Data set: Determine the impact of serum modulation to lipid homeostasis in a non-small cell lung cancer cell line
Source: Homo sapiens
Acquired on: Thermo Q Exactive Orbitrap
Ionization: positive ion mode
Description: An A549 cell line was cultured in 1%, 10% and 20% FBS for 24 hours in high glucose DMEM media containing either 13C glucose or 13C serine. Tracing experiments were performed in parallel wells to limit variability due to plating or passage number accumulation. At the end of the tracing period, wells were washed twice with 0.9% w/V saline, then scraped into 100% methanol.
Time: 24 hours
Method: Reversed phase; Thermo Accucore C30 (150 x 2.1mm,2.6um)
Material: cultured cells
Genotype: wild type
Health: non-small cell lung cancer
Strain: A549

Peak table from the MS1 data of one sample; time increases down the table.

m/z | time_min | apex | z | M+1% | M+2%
462.269 | 2.35 | 3.5e5 | - | - | -
257.138 | 2.35 | 2.9e5 | - | - | -
283.153 | 2.35 | 2.8e5 | - | - | -
211.133 | 2.35 | 2.0e5 | - | - | -
323.125 | 2.35 | 2.0e5 | - | - | -
337.104 | 2.35 | 1.9e5 | - | - | -
411.141 | 2.35 | 1.9e5 | - | - | -
287.149 | 2.35 | 1.6e5 | - | - | -
237.148 | 2.35 | 1.5e5 | - | - | -
225.148 | 2.35 | 1.3e5 | - | - | -
263.164 | 2.35 | 1.2e5 | - | - | -
251.185 | 2.35 | 1.0e5 | - | - | -
448.254 | 2.36 | 4.9e5 | - | - | -
464.285 | 2.36 | 1.8e5 | - | - | -
272.185 | 2.36 | 1.6e5 | - | - | -
289.164 | 2.36 | 1.5e5 | - | - | -
485.272 | 2.36 | 1.5e5 | - | - | -
400.269 | 2.36 | 1.4e5 | - | - | -
281.175 | 2.36 | 1.4e5 | - | - | -
522.291 | 2.36 | 1.4e5 | - | - | -
546.327 | 2.36 | 1.3e5 | - | - | -
243.159 | 2.36 | 1.3e5 | - | - | -
466.264 | 2.36 | 1.3e5 | - | - | -
463.229 | 2.36 | 1.3e5 | - | - | -
485.214 | 2.36 | 1.2e5 | - | - | -
384.150 | 2.36 | 1.1e5 | - | - | -
508.275 | 2.36 | 1.1e5 | - | - | -
376.233 | 2.37 | 9.5e5 | - | - | -
413.157 | 2.37 | 4.1e5 | - | - | -
450.269 | 2.37 | 4.0e5 | - | - | -
371.146 | 2.37 | 3.5e5 | - | - | -
378.248 | 2.37 | 3.2e5 | - | - | -
316.211 | 2.37 | 2.8e5 | - | - | -
239.127 | 2.37 | 2.6e5 | - | - | -
380.227 | 2.37 | 2.6e5 | - | - | -
439.173 | 2.37 | 2.3e5 | - | - | -
425.157 | 2.37 | 2.1e5 | - | - | -
269.174 | 2.37 | 2.0e5 | - | - | -
490.264 | 2.37 | 1.9e5 | - | - | -
260.185 | 2.37 | 1.8e5 | - | - | -
